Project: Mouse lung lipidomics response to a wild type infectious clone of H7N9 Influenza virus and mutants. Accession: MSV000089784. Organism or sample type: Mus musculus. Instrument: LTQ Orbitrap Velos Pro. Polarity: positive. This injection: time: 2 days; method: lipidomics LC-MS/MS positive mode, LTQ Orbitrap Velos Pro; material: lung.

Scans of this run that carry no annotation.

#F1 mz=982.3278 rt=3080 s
265.131; 0.126
267.115; 0.176
281.063; 0.187
281.976; 0.132
341.009; 0.201
349.139; 0.145
355.191; 0.118
359.124; 0.179
374.121; 0.112
404.325; 0.354
429.085; 0.414
503.214; 0.149
504.262; 0.095
505.272; 0.160
561.421; 0.231
577.613; 0.448
603.452; 0.120
611.796; 0.179
624.511; 0.103
665.706; 0.125
730.755; 0.202
740.563; 0.180
755.743; 0.199
758.719; 0.133
775.810; 0.151
780.503; 0.160
800.074; 0.165
806.891; 0.175
823.030; 0.114
859.654; 0.109
861.496; 0.110
897.147; 0.253
906.132; 0.218
919.479; 0.224
922.692; 0.219
965.156; 1.000

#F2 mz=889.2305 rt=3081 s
261.206; 0.120
283.303; 0.188
341.051; 0.083
353.031; 0.302
355.127; 0.154
429.228; 0.264
452.262; 0.063
462.433; 0.210
541.925; 0.100
562.289; 0.081
565.527; 0.064
627.635; 0.120
629.749; 0.245
640.446; 0.084
649.572; 0.067
699.503; 0.065
703.726; 0.270
704.770; 0.275
728.513; 0.083
742.588; 0.171
758.558; 0.069
801.298; 0.120
805.957; 0.076
806.708; 1.000
807.702; 0.915
828.561; 0.272
829.721; 0.369
830.744; 0.452
831.647; 0.120
845.726; 0.138
852.653; 0.165
853.687; 0.077
854.890; 0.071
859.249; 0.068
870.793; 0.401
871.789; 0.327

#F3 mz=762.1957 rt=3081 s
184.072; 1.000
185.076; 0.291
186.077; 0.229
187.081; 0.029
223.062; 0.036
355.068; 0.077
356.070; 0.023
357.066; 0.065
621.478; 0.035

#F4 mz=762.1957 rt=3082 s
184.104; 0.768
185.098; 0.205
186.151; 0.279
206.989; 0.033
267.032; 0.139
267.962; 0.067
269.056; 0.106
281.136; 0.050
282.065; 0.037
341.087; 0.120
342.984; 0.086
355.068; 1.000
356.029; 0.414
357.106; 0.786
371.154; 0.961
372.100; 0.418
373.029; 0.991
373.700; 0.055
375.143; 0.039
376.287; 0.083
377.358; 0.027
429.123; 0.179
430.152; 0.118
431.134; 0.212
445.137; 0.350
446.110; 0.137
447.133; 0.368
447.949; 0.041
448.718; 0.025
505.202; 0.034
507.187; 0.035
577.556; 0.189
621.593; 0.202
632.888; 0.028
719.662; 0.094
744.185; 0.040

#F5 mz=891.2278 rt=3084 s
235.261; 0.036
307.229; 0.063
319.722; 0.036
378.195; 0.039
429.135; 0.070
435.775; 0.034
549.951; 0.082
553.560; 0.066
563.286; 0.036
581.371; 0.033
588.378; 0.086
602.494; 0.033
624.800; 0.033
628.549; 0.053
631.664; 0.067
647.731; 0.058
677.624; 0.035
684.708; 0.047
706.790; 0.255
736.682; 0.034
739.453; 0.040
760.661; 0.086
786.586; 0.038
806.769; 0.118
807.817; 0.047
808.641; 0.056
809.781; 0.074
814.380; 0.048
827.680; 0.075
831.264; 0.098
832.543; 0.080
835.587; 1.000
837.369; 0.036
855.658; 0.046
872.690; 0.170
873.770; 0.175

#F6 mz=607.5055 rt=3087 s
135.089; 0.029
149.105; 0.028
171.052; 0.023
199.100; 0.022
209.087; 0.020
225.123; 0.030
261.296; 0.025
265.232; 0.029
266.278; 0.022
267.176; 0.070
277.209; 0.032
279.242; 1.000
280.099; 0.021
281.197; 0.021
291.275; 0.028
293.307; 0.023
309.265; 0.056
311.291; 0.038
495.392; 0.035
551.385; 0.390
588.963; 0.024
589.596; 0.172
590.564; 0.105

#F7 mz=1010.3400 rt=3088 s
360.174; 0.247
401.213; 0.085
428.142; 0.235
430.438; 0.233
433.419; 0.383
490.345; 0.080
606.790; 0.208
625.670; 0.309
666.778; 0.369
677.519; 0.277
698.958; 0.227
719.068; 0.169
743.798; 0.291
784.839; 0.315
786.598; 0.318
790.755; 0.210
792.686; 0.586
798.008; 0.396
798.610; 0.385
806.785; 0.177
842.002; 0.190
843.885; 0.252
921.953; 0.148
950.219; 0.447
950.868; 0.121
960.157; 0.463
966.903; 0.350
975.963; 0.200
992.986; 1.000

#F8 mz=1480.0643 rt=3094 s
690.691; 0.045
706.618; 0.045
720.649; 0.666
721.609; 1.000
722.718; 0.647
732.728; 0.188
733.699; 0.083
734.805; 0.088
735.888; 0.134
736.734; 0.069
746.786; 0.063
747.813; 0.203
748.790; 0.207
758.738; 0.624
759.699; 0.941
760.634; 0.421
761.490; 0.036
762.729; 0.051
772.809; 0.050
773.772; 0.216
774.701; 0.133
775.894; 0.022
790.786; 0.055
844.693; 0.022
883.796; 0.027
903.604; 0.033
904.613; 0.092
905.717; 0.092
943.025; 0.106
943.931; 0.074
1173.012; 0.022
1421.264; 0.171

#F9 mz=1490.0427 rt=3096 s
706.701; 0.088
732.641; 0.851
746.747; 0.100
758.632; 1.000
772.662; 0.126
784.699; 0.131
915.727; 0.051
941.750; 0.048
1431.262; 0.059

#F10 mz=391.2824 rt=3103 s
113.074; 0.305
148.970; 0.849
166.989; 0.217
261.088; 0.138
279.153; 1.000
292.285; 0.123
293.318; 0.129
373.293; 0.063

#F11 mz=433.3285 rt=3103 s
98.984; 1.000
149.023; 0.468
208.952; 0.122
210.949; 0.183
343.015; 0.028
345.009; 0.039
361.027; 0.036
363.022; 0.061

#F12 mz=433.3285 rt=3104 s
99.119; 0.179
127.048; 0.615
141.053; 0.873
148.968; 0.194
208.932; 0.036
211.033; 0.051
275.133; 0.847
279.292; 0.027
289.093; 1.000
293.135; 0.331
307.169; 0.359
318.944; 0.082
320.905; 0.484
321.811; 0.044
322.903; 0.352
323.876; 0.021
343.024; 0.083
344.082; 0.056
345.003; 0.119
370.257; 0.032
377.303; 0.021
387.418; 0.030
388.370; 0.040
397.267; 0.021
414.483; 0.031
415.372; 0.146
416.297; 0.062
433.328; 0.048

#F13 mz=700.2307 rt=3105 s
206.980; 0.047
223.048; 0.139
267.041; 0.055
281.082; 0.069
297.076; 0.085
341.037; 0.067
355.093; 0.464
371.089; 1.000
371.964; 0.030
429.125; 0.237
445.142; 0.996
446.105; 0.025
503.215; 0.046
519.160; 0.137
559.629; 0.088
593.196; 0.025
641.479; 0.021
681.667; 0.049
682.598; 0.085

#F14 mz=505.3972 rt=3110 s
152.134; 0.083
169.141; 0.052
185.223; 0.072
195.207; 0.043
221.207; 0.237
223.168; 0.048
277.308; 0.070
279.287; 0.073
281.084; 0.340
282.055; 0.451
283.065; 0.950
284.136; 0.059
341.099; 0.083
342.157; 0.131
343.054; 0.046
358.338; 0.049
400.396; 0.045
401.146; 0.062
407.352; 0.129
417.153; 0.398
418.184; 0.102
424.358; 0.046
442.424; 0.140
445.490; 0.099
446.318; 0.095
447.484; 0.156
448.765; 0.159
449.398; 0.044
455.436; 0.055
460.349; 0.324
462.247; 0.063
469.984; 0.085
487.561; 1.000
488.387; 0.372
489.299; 0.155
497.040; 0.048

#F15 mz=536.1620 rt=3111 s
147.065; 0.036
149.044; 0.545
167.055; 0.125
221.083; 0.121
223.062; 0.102
225.042; 0.041
239.094; 0.056
281.050; 0.735
299.060; 1.000
326.964; 0.064
341.016; 0.104
344.975; 0.241
355.068; 0.024
359.027; 0.158
415.035; 0.458
503.105; 0.023

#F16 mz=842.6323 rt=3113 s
184.045; 0.021
305.974; 0.033
655.618; 0.073
656.619; 0.126
657.617; 0.715
658.724; 0.022
659.708; 0.034
701.674; 0.173
782.497; 0.059
783.568; 0.174
784.634; 1.000
785.456; 0.021
824.725; 0.060

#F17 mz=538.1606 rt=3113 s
147.065; 0.058
149.044; 0.938
150.043; 0.118
151.041; 0.265
167.055; 0.228
169.051; 0.054
221.083; 0.156
222.084; 0.046
223.065; 0.125
224.064; 0.037
225.056; 0.070
239.093; 0.065
241.091; 0.044
281.050; 0.636
282.050; 0.308
283.047; 0.715
299.060; 0.848
300.061; 0.427
301.058; 1.000
326.961; 0.040
328.962; 0.084
341.016; 0.050
342.018; 0.035
343.014; 0.140
344.974; 0.143
345.975; 0.121
346.973; 0.361
357.066; 0.033
359.028; 0.072
360.027; 0.065
361.025; 0.218
415.035; 0.084
416.035; 0.106
417.033; 0.681
419.851; 0.083
478.863; 0.067

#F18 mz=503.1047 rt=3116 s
147.065; 0.062
149.044; 1.000
167.054; 0.208
221.083; 0.201
239.094; 0.107
264.267; 0.064
281.050; 0.563
299.060; 0.804
326.963; 0.119
341.016; 0.131
344.974; 0.493
359.027; 0.182
415.035; 0.362

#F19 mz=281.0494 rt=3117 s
123.067; 0.028
125.152; 0.053
149.011; 0.029
157.078; 0.035
179.089; 0.021
183.134; 0.028
187.198; 0.036
207.224; 0.038
211.110; 0.036
221.177; 1.000
221.821; 0.051
223.103; 0.102
224.193; 0.040
235.128; 0.075
239.184; 0.060
245.260; 0.126
262.272; 0.046
263.181; 0.803
264.174; 0.064
268.262; 0.024

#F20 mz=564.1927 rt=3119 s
219.150; 0.057
233.176; 0.045
239.220; 0.109
251.202; 0.152
265.277; 0.056
281.223; 0.060
298.121; 0.060
307.305; 0.042
309.276; 0.043
342.067; 0.067
346.188; 0.256
401.993; 0.059
423.117; 0.191
424.207; 0.046
429.163; 0.059
443.362; 0.045
445.068; 0.373
465.369; 0.057
475.347; 0.070
476.044; 0.296
483.561; 0.049
490.850; 0.061
500.931; 0.046
502.510; 0.049
503.374; 0.193
504.457; 0.164
506.357; 0.061
517.883; 0.043
518.670; 0.093
519.395; 0.269
528.536; 0.042
529.490; 0.073
534.582; 0.089
545.628; 0.441
546.584; 1.000
547.400; 0.467

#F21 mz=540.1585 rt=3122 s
149.044; 0.624
150.043; 0.180
151.041; 0.425
167.055; 0.119
168.054; 0.037
169.051; 0.093
221.083; 0.068
222.084; 0.051
223.077; 0.104
225.059; 0.082
241.091; 0.051
281.049; 0.198
282.050; 0.196
283.047; 0.688
284.047; 0.248
285.044; 0.278
299.060; 0.311
300.061; 0.263
301.057; 1.000
302.058; 0.331
303.055; 0.440
328.960; 0.040
330.959; 0.039
343.014; 0.069
344.015; 0.056
345.010; 0.077
346.973; 0.191
347.971; 0.114
348.970; 0.199
361.024; 0.111
362.024; 0.075
363.022; 0.135
417.033; 0.213
418.033; 0.223
419.030; 0.675
507.101; 0.047

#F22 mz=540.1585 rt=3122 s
281.045; 0.029
282.016; 0.033
283.001; 0.122
283.998; 0.048
284.995; 0.055
506.358; 0.027
507.102; 0.425
522.530; 0.086
523.161; 1.000

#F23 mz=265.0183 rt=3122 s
111.076; 0.022
113.081; 0.026
119.085; 0.021
121.096; 0.037
127.139; 0.056
140.100; 0.021
149.183; 0.036
157.081; 0.045
170.209; 0.028
177.133; 0.060
187.239; 0.021
193.210; 0.050
194.173; 0.025
202.181; 0.025
205.258; 0.046
207.158; 0.088
219.169; 0.038
221.123; 0.041
224.248; 0.076
246.205; 0.087
247.231; 1.000
248.101; 0.145
249.059; 0.100

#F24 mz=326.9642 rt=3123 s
98.984; 0.042
174.991; 0.008
311.940; 0.018
326.964; 1.000

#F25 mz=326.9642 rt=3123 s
175.033; 0.147
177.109; 0.021
227.210; 0.026
231.259; 0.026
250.211; 0.021
251.004; 1.000
267.268; 0.027
284.056; 0.046
285.234; 0.042
291.317; 0.021
308.249; 0.041
309.180; 0.148
310.071; 0.034

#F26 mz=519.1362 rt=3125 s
147.065; 0.043
149.044; 0.695
167.055; 0.141
221.083; 0.120
223.062; 0.079
225.041; 0.077
239.093; 0.063
281.050; 0.772
299.060; 1.000
326.965; 0.096
341.017; 0.074
344.975; 0.373
355.065; 0.023
359.026; 0.121
415.035; 0.154

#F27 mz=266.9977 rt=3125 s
158.932; 0.593
161.962; 0.579
165.146; 0.605
169.085; 1.000
171.121; 0.555
192.119; 0.532
250.983; 0.769

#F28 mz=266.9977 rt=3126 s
123.079; 0.094
137.179; 0.022
159.109; 0.038
164.138; 0.042
169.102; 0.238
171.193; 0.024
179.227; 0.029
183.104; 0.036
187.242; 0.057
193.036; 0.088
195.048; 0.021
207.238; 0.137
209.908; 0.033
211.225; 0.253
225.221; 0.090
237.283; 0.028
239.288; 0.060
249.211; 1.000
250.183; 0.055

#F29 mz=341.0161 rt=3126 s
91.057; 0.023
95.084; 0.021
324.985; 0.934
341.016; 1.000

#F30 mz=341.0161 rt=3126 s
111.118; 0.031
123.014; 0.096
128.893; 0.057
137.080; 0.046
139.092; 0.051
151.001; 0.044
153.082; 0.027
163.162; 0.029
171.010; 0.043
177.124; 0.060
178.977; 0.068
193.162; 0.060
194.193; 0.038
205.160; 0.027
209.039; 0.028
215.183; 0.040
227.273; 0.046
237.185; 0.042
241.086; 0.068
243.196; 0.032
249.238; 0.060
256.177; 0.028
267.330; 0.075
269.077; 0.046
281.256; 0.373
283.207; 0.056
285.172; 0.211
295.290; 0.149
299.270; 0.096
305.076; 0.095
309.369; 0.053
322.378; 0.230
323.256; 0.551
324.217; 0.042
324.947; 1.000
325.969; 0.476

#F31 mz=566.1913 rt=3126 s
133.018; 0.051
163.113; 0.083
177.024; 0.170
215.033; 0.064
237.073; 0.107
251.146; 0.098
253.137; 0.064
283.147; 0.065
311.120; 1.000
313.122; 0.063
345.406; 0.052
372.193; 0.085
391.743; 0.081
397.287; 0.078
445.051; 0.105
447.194; 0.073
450.136; 0.074
457.362; 0.061
461.427; 0.084
465.409; 0.059
467.378; 0.052
476.150; 0.051
477.459; 0.055
495.472; 0.054
503.503; 0.179
504.407; 0.081
507.460; 0.081
510.280; 0.191
519.328; 0.132
520.296; 0.064
521.463; 0.523
522.309; 0.084
531.633; 0.059
547.743; 0.502
548.671; 0.386
549.418; 0.123

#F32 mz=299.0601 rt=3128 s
116.092; 0.865
141.840; 0.892
214.890; 0.824
263.267; 0.907
271.780; 0.999
277.076; 0.915
296.907; 1.000

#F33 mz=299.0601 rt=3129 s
97.011; 0.040
123.140; 0.357
126.073; 0.078
139.080; 0.062
140.030; 0.053
155.142; 0.047
169.099; 0.074
173.126; 0.071
184.108; 0.089
185.077; 0.027
187.173; 0.043
194.116; 0.077
199.051; 0.400
211.244; 0.233
215.099; 0.078
217.203; 0.050
221.246; 0.101
221.855; 0.070
224.219; 0.162
225.227; 0.189
231.249; 0.077
236.082; 0.037
238.272; 0.076
243.170; 0.119
246.187; 0.101
253.230; 0.444
257.324; 0.219
262.262; 0.172
263.300; 0.403
271.279; 0.133
279.184; 0.052
280.180; 0.030
281.262; 1.000
282.208; 0.449
283.111; 0.538
284.120; 0.043

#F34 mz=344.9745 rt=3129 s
95.100; 0.090
98.103; 0.046
149.140; 0.109
151.096; 0.038
152.860; 0.086
193.160; 0.050
197.119; 0.086
199.147; 0.042
203.185; 0.317
217.208; 0.132
219.058; 0.044
231.251; 0.138
237.221; 0.082
242.162; 0.161
244.771; 0.040
246.212; 0.096
257.256; 0.046
261.180; 0.094
265.323; 0.080
282.193; 0.242
285.175; 0.205
287.184; 0.176
288.064; 0.029
299.259; 0.444
300.234; 0.349
301.324; 0.104
303.151; 0.592
309.244; 0.482
326.650; 0.126
327.379; 1.000
328.217; 0.555
329.033; 0.073
330.011; 0.093

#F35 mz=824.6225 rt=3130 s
184.033; 0.790
184.972; 0.111
221.060; 0.055
262.112; 0.057
464.472; 0.039
525.441; 0.021
528.584; 0.027
542.463; 0.024
564.824; 0.024
585.655; 0.022
611.687; 0.031
624.564; 0.025
625.666; 0.049
627.480; 0.061
639.699; 0.210
641.735; 0.038
650.549; 0.025
664.691; 0.036
666.048; 0.024
683.705; 0.123
701.724; 0.055
707.739; 0.024
725.671; 0.032
726.754; 0.021
737.579; 0.022
742.542; 0.115
743.738; 0.062
761.810; 0.023
764.630; 0.240
765.582; 0.470
766.620; 1.000
781.642; 0.031
788.606; 0.039
792.712; 0.032
806.626; 0.592
807.795; 0.080

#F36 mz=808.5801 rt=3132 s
184.025; 1.000
623.635; 0.023
624.652; 0.043
625.591; 0.028
747.779; 0.039
748.598; 0.306
749.556; 0.127

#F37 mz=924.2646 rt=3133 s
281.113; 0.079
295.175; 0.088
318.264; 0.166
341.185; 0.101
355.099; 0.284
429.077; 0.805
445.246; 0.158
478.421; 0.153
503.450; 0.067
526.459; 0.079
529.364; 0.108
540.694; 0.096
560.619; 0.178
563.778; 0.062
585.206; 0.087
596.635; 0.081
610.536; 0.073
617.416; 0.101
642.666; 0.298
653.578; 0.071
664.716; 0.082
668.415; 0.311
697.374; 0.087
776.657; 0.158
815.958; 0.072
829.644; 0.095
842.660; 0.077
866.472; 0.162
868.734; 0.064
878.013; 0.077
880.840; 0.095
888.728; 0.366
889.434; 1.000
890.215; 0.108
892.817; 0.068
906.829; 0.224

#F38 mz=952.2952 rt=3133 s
221.226; 0.046
222.983; 0.091
248.986; 0.051
265.016; 0.047
266.978; 0.183
281.045; 0.238
299.099; 0.034
341.079; 0.262
341.797; 0.036
348.077; 0.042
354.985; 0.865
371.073; 0.203
415.138; 0.104
429.072; 1.000
429.858; 0.055
445.147; 0.171
503.069; 0.158
516.597; 0.038
519.217; 0.137
577.059; 0.099
577.813; 0.061
593.289; 0.090
606.535; 0.046
651.309; 0.083
666.448; 0.034
667.358; 0.052
715.301; 0.039
724.523; 0.037
768.494; 0.032
806.708; 0.194
824.775; 0.054
870.626; 0.088
889.259; 0.254
916.367; 0.066
934.898; 0.066
935.661; 0.056

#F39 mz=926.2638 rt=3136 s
266.977; 0.070
269.103; 0.080
315.171; 0.088
320.128; 0.132
355.143; 0.098
369.181; 0.152
371.082; 0.148
429.292; 0.298
430.083; 0.192
431.173; 0.213
445.161; 0.122
503.107; 0.143
504.182; 0.206
505.211; 0.096
519.194; 0.133
520.230; 0.096
521.276; 0.076
572.459; 0.091
583.629; 0.139
602.813; 0.077
616.619; 0.107
668.236; 0.073
670.713; 0.074
686.341; 0.102
720.230; 0.114
780.725; 0.185
801.696; 0.091
837.662; 0.115
844.682; 0.245
866.823; 0.067
870.679; 0.211
874.544; 0.113
889.541; 0.107
891.234; 1.000
894.736; 0.207
909.649; 0.144

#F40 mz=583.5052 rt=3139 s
135.153; 0.050
145.066; 0.023
157.076; 0.029
159.103; 0.021
171.150; 0.042
185.155; 0.022
187.141; 0.029
189.212; 0.032
203.179; 0.099
227.274; 0.020
257.295; 0.028
267.211; 0.060
269.234; 0.144
271.270; 0.054
277.301; 0.057
279.307; 1.000
280.188; 0.023
281.305; 0.028
285.156; 0.158
297.366; 0.023
303.337; 0.022
305.271; 0.028
311.290; 0.021
373.444; 0.024
401.429; 0.024
425.506; 0.078
481.670; 0.029
491.585; 0.204
493.489; 0.025
509.578; 0.092
520.242; 0.041
529.700; 0.026
547.682; 0.046
565.552; 0.323
